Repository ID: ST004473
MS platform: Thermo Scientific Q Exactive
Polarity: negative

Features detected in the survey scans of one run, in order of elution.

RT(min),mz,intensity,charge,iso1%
10.13,166.996,6.3e5,-,-
10.13,113.061,4.9e5,-,-
10.13,104.035,4.1e5,-,-
10.15,175.025,2.5e5,-,-
10.16,294.029,2.9e5,-,-
10.17,180.142,9.7e5,-,-
10.17,175.061,9.6e5,-,-
10.18,117.010,5.7e5,-,-
10.18,179.973,3.0e5,-,-
10.18,253.086,9.5e5,-,-
10.18,163.040,7.4e5,-,-
10.18,383.123,5.5e5,-,-
10.18,238.025,3.9e5,-,-
10.18,301.130,3.1e5,-,-
10.18,349.091,2.7e5,-,-
10.19,129.056,8.7e5,-,-
10.19,144.960,4.3e5,-,-
10.19,106.041,3.9e5,-,-
10.19,130.041,3.7e5,-,-
10.20,163.040,7.7e5,-,-
10.20,103.031,6.1e5,-,-
10.20,125.900,3.8e5,-,-
10.20,93.035,3.7e5,-,-
10.20,216.043,3.1e5,-,-
10.21,202.049,8.7e5,1,10
10.21,361.141,5.3e5,1,20
10.21,119.050,5.1e5,1,12
10.21,276.055,3.6e5,-,-
10.22,182.071,4.5e5,-,-
10.22,181.064,3.7e5,-,-
10.23,327.063,6.8e5,1,13
10.23,206.010,4.5e5,-,-
10.23,181.966,3.1e5,-,-
10.24,271.004,1.1e6,-,-
10.24,249.022,8.7e5,-,-
10.24,179.992,3.7e5,-,-
10.24,125.007,4.1e5,-,-
10.25,106.041,6.3e5,-,-
10.25,119.050,5.1e5,-,-
10.25,79.957,4.7e5,-,-
10.25,179.975,3.4e5,-,-
10.25,83.025,3.1e5,-,-
10.25,164.000,2.4e5,-,-
10.26,116.031,8.3e5,-,-
10.27,187.061,9.9e5,-,-
10.28,208.985,1.7e6,-,-
10.28,116.120,3.3e5,-,-
10.28,116.025,2.5e5,-,-
10.29,116.112,1.1e6,-,-
10.29,302.045,2.5e5,-,-
10.30,116.111,1.0e6,-,-
10.31,117.010,4.4e5,-,-
10.31,116.024,3.9e5,-,-
10.31,265.044,3.3e5,-,-
10.32,116.112,1.1e6,1,7
10.32,116.033,1.0e6,-,-
10.33,179.038,8.1e5,-,-
10.33,116.111,1.4e6,1,6
10.33,119.017,9.7e5,-,-
10.33,87.009,5.3e5,-,-
10.33,126.905,5.2e5,-,-
10.35,71.014,4.0e5,-,-
10.36,116.024,4.8e5,-,-
10.36,132.038,3.2e5,1,17
10.36,116.032,1.6e6,-,-
10.37,118.014,9.7e5,-,-
10.37,87.045,6.1e5,-,-
10.38,180.145,3.6e5,-,-
10.38,130.135,3.0e5,-,-
10.38,116.119,5.3e5,-,-
10.38,87.009,5.3e5,-,-
10.39,119.017,1.1e6,-,-
10.41,114.936,2.8e5,-,-
10.41,179.038,7.5e5,-,-
10.41,116.025,5.1e5,-,-
10.42,116.111,1.8e6,1,6
10.42,357.110,1.0e6,-,-
10.42,259.130,4.7e5,-,-
10.43,179.038,7.5e5,-,-
10.43,147.021,3.8e5,-,-
10.45,85.029,4.0e5,-,-
10.45,125.900,3.9e5,-,-
10.45,116.120,6.6e5,-,-
10.48,98.967,4.7e5,-,-
10.49,116.031,1.5e6,-,-
10.49,129.019,5.6e5,1,9
10.49,162.049,1.3e6,-,-
10.49,125.900,3.8e5,-,-
10.49,147.021,2.4e5,-,-
10.50,126.905,6.4e5,-,-
10.51,99.045,1.2e6,-,-
10.51,116.023,8.3e5,-,-
10.52,119.017,1.2e6,1,5
10.52,106.041,3.8e5,-,-
10.53,226.997,2.3e5,-,-
10.53,116.119,8.6e5,-,-
10.55,179.038,9.0e5,-,-
10.55,225.015,3.2e5,-,-
10.55,96.970,1.2e6,-,-
10.56,106.041,5.4e5,-,-
10.56,114.936,3.0e5,-,-
10.56,119.947,2.7e5,-,-
10.56,172.958,2.3e5,-,-
10.56,101.061,6.8e5,-,-
10.56,126.905,6.6e5,-,-
10.57,156.064,7.6e5,-,-
10.58,111.009,5.4e5,-,-
10.58,103.004,3.5e5,-,-
10.58,95.980,2.3e5,-,-
10.59,125.900,4.2e5,-,-
10.59,189.040,6.3e5,-,-
10.60,123.902,1.2e6,-,-
10.60,119.017,1.2e6,-,-
10.60,212.060,6.0e5,-,-
10.60,126.905,6.6e5,-,-
10.60,255.133,3.4e5,-,-
10.60,114.937,3.0e5,-,-
10.60,76.970,2.6e5,-,-
10.61,200.054,3.4e5,-,-
10.62,181.010,3.9e5,-,-
10.62,100.986,2.6e5,-,-
10.63,87.009,5.0e5,-,-
10.64,125.900,4.1e5,-,-
10.64,126.905,6.9e5,-,-
10.65,117.069,7.7e5,1,10
10.66,119.017,1.1e6,-,-
10.66,116.119,9.0e5,-,-
10.67,376.066,3.0e5,-,-
10.68,116.120,7.6e5,-,-
10.68,116.025,8.2e5,-,-
10.69,114.936,3.1e5,-,-
10.69,87.009,4.7e5,-,-
10.70,134.895,6.8e5,-,-
10.71,119.017,1.0e6,-,-
10.71,126.905,6.4e5,-,-
10.71,114.936,3.1e5,-,-
10.72,106.041,3.4e5,-,-
10.73,201.077,3.3e5,-,-
10.73,136.892,2.4e5,-,-
10.74,116.025,6.7e5,1,7
10.74,87.009,4.9e5,-,-
10.74,130.040,2.2e5,-,-
10.75,116.110,6.9e5,-,-
10.75,86.000,1.1e6,-,-
10.75,105.038,5.0e5,-,-
10.76,126.905,6.7e5,-,-
10.76,116.023,5.8e5,1,8
10.76,130.135,2.3e5,-,-
10.76,116.119,6.0e5,-,-
10.76,149.055,4.0e5,-,-
10.77,130.041,2.2e5,-,-
10.78,116.025,5.7e5,-,-
10.78,125.900,4.4e5,-,-
10.78,136.052,2.9e5,-,-
10.78,302.046,2.4e5,-,-
10.79,87.009,5.2e5,-,-
10.81,87.045,1.2e6,-,-
10.81,130.039,2.2e5,-,-
10.81,119.017,9.2e5,-,-
10.82,116.120,5.0e5,-,-
10.82,113.025,2.8e5,-,-
10.82,116.112,1.4e6,-,-
10.82,116.025,3.6e5,-,-
10.85,173.009,9.2e5,-,-
10.85,116.034,5.7e5,-,-
10.85,179.038,8.3e5,-,-
10.87,273.053,2.4e5,-,-
10.87,136.052,7.6e5,-,-
10.87,116.023,3.4e5,-,-
10.87,252.074,2.8e5,-,-
10.88,116.030,5.3e5,-,-
10.88,116.120,3.0e5,-,-
10.89,115.040,1.1e6,1,7
10.89,437.154,3.4e5,-,-
10.89,125.900,3.3e5,-,-
10.90,116.112,1.0e6,-,-
10.91,119.017,8.2e5,-,-
10.91,202.072,4.0e5,-,-
10.91,87.009,5.1e5,-,-
10.91,125.900,3.7e5,-,-
10.94,253.086,2.8e5,-,-
10.95,179.038,7.6e5,-,-
10.95,359.125,2.5e5,1,24
10.96,184.995,7.5e5,-,-
10.96,175.047,2.6e5,-,-
10.97,91.031,5.0e5,-,-
10.97,125.900,3.9e5,-,-
10.98,117.038,5.8e5,-,-
10.98,247.947,2.4e5,-,-
10.98,189.077,2.6e5,-,-
10.99,173.045,5.7e5,-,-
10.99,221.159,3.0e5,-,-
11.00,91.031,5.5e5,-,-
11.00,244.972,3.5e5,-,-
11.00,220.946,2.9e5,-,-
11.02,119.026,5.5e5,-,-
11.02,125.900,3.7e5,-,-
11.02,245.223,3.0e5,-,-
11.02,184.996,9.0e5,-,-
11.02,116.032,6.1e5,-,-
11.02,220.949,3.4e5,-,-
11.02,92.006,2.3e5,-,-
11.03,116.972,3.7e5,-,-
11.03,185.174,2.4e5,-,-
11.03,117.038,6.0e5,-,-
11.03,118.023,5.4e5,-,-
11.03,101.061,4.6e5,-,-
11.03,245.217,4.5e5,-,-
11.04,73.029,1.0e6,-,-
11.04,185.156,9.7e5,-,-
11.04,91.031,6.3e5,-,-
11.04,184.979,2.7e5,-,-
11.04,92.063,2.5e5,-,-
11.05,223.056,4.3e5,-,-
11.05,185.172,3.3e5,-,-
11.06,116.973,4.1e5,-,-
11.06,125.900,3.8e5,-,-
11.08,92.007,2.7e5,-,-
11.08,103.040,2.3e5,-,-
11.08,247.949,2.5e5,-,-
11.09,184.997,1.2e6,-,-
11.09,244.977,5.7e5,-,-
11.09,220.950,4.1e5,-,-
11.09,122.045,5.3e5,-,-
11.10,75.009,8.0e5,-,-
11.11,245.221,6.6e5,-,-
11.11,221.158,4.7e5,-,-
11.11,92.063,3.3e5,-,-
11.11,248.197,2.6e5,-,-
11.11,195.138,2.2e5,-,-
11.12,244.972,6.5e5,-,-
11.12,115.077,6.4e5,-,-
11.12,116.031,4.4e5,-,-
11.13,87.009,5.8e5,-,-
11.13,185.173,4.8e5,-,-
11.13,248.200,2.4e5,-,-
11.14,135.030,5.5e5,-,-
11.14,116.112,4.2e5,-,-
11.14,100.031,1.0e6,-,-
11.14,389.121,6.7e5,-,-
11.14,125.900,4.0e5,-,-
11.15,381.135,3.2e5,-,-
11.15,75.000,7.0e5,-,-
11.15,145.030,3.3e5,-,-
11.16,75.009,8.8e5,-,-
11.17,185.155,1.6e6,-,-
11.17,244.953,3.0e5,-,-
11.17,131.044,6.2e5,-,-
11.18,91.031,1.0e6,-,-
11.18,119.017,7.7e5,-,-
11.18,395.140,2.2e5,-,-
11.19,221.157,5.7e5,-,-
11.19,459.136,2.3e5,-,-
11.19,73.029,1.0e6,-,-
11.19,116.973,4.1e5,-,-
11.19,187.061,2.7e5,-,-
11.20,200.068,8.5e5,-,-
11.20,158.939,2.9e5,-,-
11.21,273.053,4.5e5,-,-
11.21,207.081,2.3e5,-,-
11.22,165.040,9.5e5,-,-
11.22,105.989,8.4e5,-,-
11.22,73.020,6.4e5,-,-
11.22,118.082,2.9e5,-,-
11.22,145.014,4.0e5,-,-
11.23,119.026,3.5e5,-,-
11.23,194.963,2.5e5,-,-
11.24,267.079,1.4e6,-,-
11.24,198.061,1.7e6,1,23
11.24,437.154,1.1e6,1,10
11.24,128.072,3.8e5,-,-
11.24,184.992,3.7e5,-,-
11.24,303.145,2.5e5,-,-
11.24,242.052,2.4e5,-,-
11.25,75.009,9.5e5,-,-
11.25,202.072,4.6e5,-,-
11.25,205.051,3.7e5,-,-
11.25,135.048,3.2e5,-,-
11.25,91.031,1.1e6,-,-
11.25,117.929,2.6e5,-,-
11.27,118.001,2.7e5,-,-
11.28,231.082,7.3e5,-,-
11.28,366.150,6.8e5,-,-
11.28,185.173,6.1e5,-,-
11.28,392.150,2.9e5,-,-
11.28,144.067,2.5e5,-,-
11.28,106.041,7.5e5,-,-
11.28,87.009,5.9e5,-,-
11.28,115.076,5.6e5,-,-
11.28,125.900,3.8e5,-,-
11.29,89.024,1.7e6,-,-
11.29,156.027,7.0e5,-,-
11.29,248.197,3.2e5,-,-
11.30,244.972,8.1e5,-,-
11.30,145.014,4.3e5,-,-
11.30,123.902,1.1e6,-,-
11.30,116.973,3.5e5,-,-
11.30,76.039,3.4e5,-,-
11.31,100.031,1.3e6,-,-
11.31,87.027,5.1e5,-,-
11.31,316.171,3.8e5,-,-
11.31,174.037,3.1e5,-,-
11.31,245.217,8.2e5,-,-
11.31,110.045,2.4e5,-,-
11.32,75.000,9.3e5,-,-
11.32,125.900,3.3e5,-,-
11.32,245.220,1.1e6,-,-
11.32,369.153,3.6e5,-,-
11.32,309.132,3.2e5,-,-
11.32,371.389,2.3e5,-,-
11.33,73.029,1.6e6,-,-
11.33,179.056,1.2e6,1,9
11.33,186.080,4.1e5,-,-
11.33,365.139,3.2e5,-,-
11.33,189.076,3.0e5,-,-
11.33,100.031,1.4e6,-,-
11.33,75.009,9.0e5,-,-
11.33,131.035,8.9e5,-,-
11.33,184.981,6.8e5,-,-
11.33,104.035,6.4e5,-,-
11.33,92.006,5.1e5,-,-
11.33,118.000,3.1e5,-,-
11.34,143.024,1.3e6,-,-
11.34,126.905,4.6e5,-,-
11.34,118.082,3.3e5,-,-
11.34,123.902,9.9e5,-,-
11.34,182.066,2.2e5,-,-
11.34,123.005,2.2e5,-,-
11.35,245.223,7.5e5,-,-
11.35,101.061,4.7e5,-,-
11.35,184.993,1.0e6,-,-
11.35,122.045,9.4e5,-,-
11.35,564.229,5.9e5,-,-
11.35,326.097,2.3e5,-,-
11.36,151.061,1.3e6,-,-
11.36,250.076,5.8e5,-,-
11.36,343.075,2.5e5,-,-
11.36,233.103,2.6e5,-,-
11.37,166.062,1.4e6,-,-
11.37,73.020,6.7e5,-,-
11.37,207.058,3.3e5,-,-
11.37,244.950,3.2e5,-,-
11.37,151.061,1.2e6,-,-
11.37,75.009,9.3e5,-,-
11.38,138.020,5.7e5,-,-
11.38,94.039,2.3e5,-,-
11.38,123.902,1.0e6,-,-
11.38,116.973,3.5e5,-,-
11.38,153.059,2.4e5,-,-
11.39,91.031,1.3e6,-,-
11.39,122.045,9.2e5,-,-
11.39,148.052,8.3e5,-,-
11.39,115.040,6.8e5,-,-
11.39,215.033,4.0e5,-,-
11.40,222.047,1.6e6,-,-
11.40,193.035,1.5e6,-,-
11.40,117.038,1.4e6,-,-
11.40,183.070,1.4e6,-,-
11.40,431.181,1.2e6,-,-
11.40,119.017,8.7e5,-,-
11.40,131.044,8.5e5,-,-
11.40,453.163,4.9e5,-,-
11.40,125.900,4.4e5,-,-
11.40,103.022,3.4e5,-,-
11.40,372.164,2.2e5,-,-
11.40,151.061,1.3e6,-,-
11.40,373.164,6.8e5,-,-
11.40,239.077,6.2e5,-,-
11.40,148.044,5.2e5,-,-
11.40,102.046,2.8e5,-,-
11.40,225.054,2.8e5,-,-
11.40,249.069,2.6e5,-,-
11.41,99.009,3.9e5,-,-
11.41,74.044,2.7e5,-,-
11.41,219.047,2.6e5,-,-
11.42,565.229,1.6e6,-,-
11.42,75.009,9.0e5,-,-
11.42,377.147,5.9e5,-,-
11.42,122.045,8.6e5,-,-
11.42,103.040,3.0e5,-,-
11.42,247.947,3.0e5,-,-
11.43,244.978,8.8e5,-,-
11.43,381.150,4.0e5,-,-
11.43,231.098,2.8e5,-,-
11.44,148.052,8.4e5,-,-
11.44,393.142,5.5e5,-,-
11.44,211.073,5.4e5,-,-
11.44,74.003,3.1e5,-,-
11.44,248.194,2.9e5,-,-
11.44,430.177,2.6e5,-,-
11.44,118.023,1.1e6,-,-
11.44,101.024,5.7e5,-,-
11.44,256.083,2.2e5,-,-
11.45,75.000,8.2e5,-,-
11.45,212.093,6.3e5,-,-
11.45,243.091,3.9e5,-,-
11.45,179.038,8.7e5,-,-
11.45,92.062,4.8e5,-,-
11.45,125.900,4.2e5,-,-
11.45,183.061,3.1e5,-,-
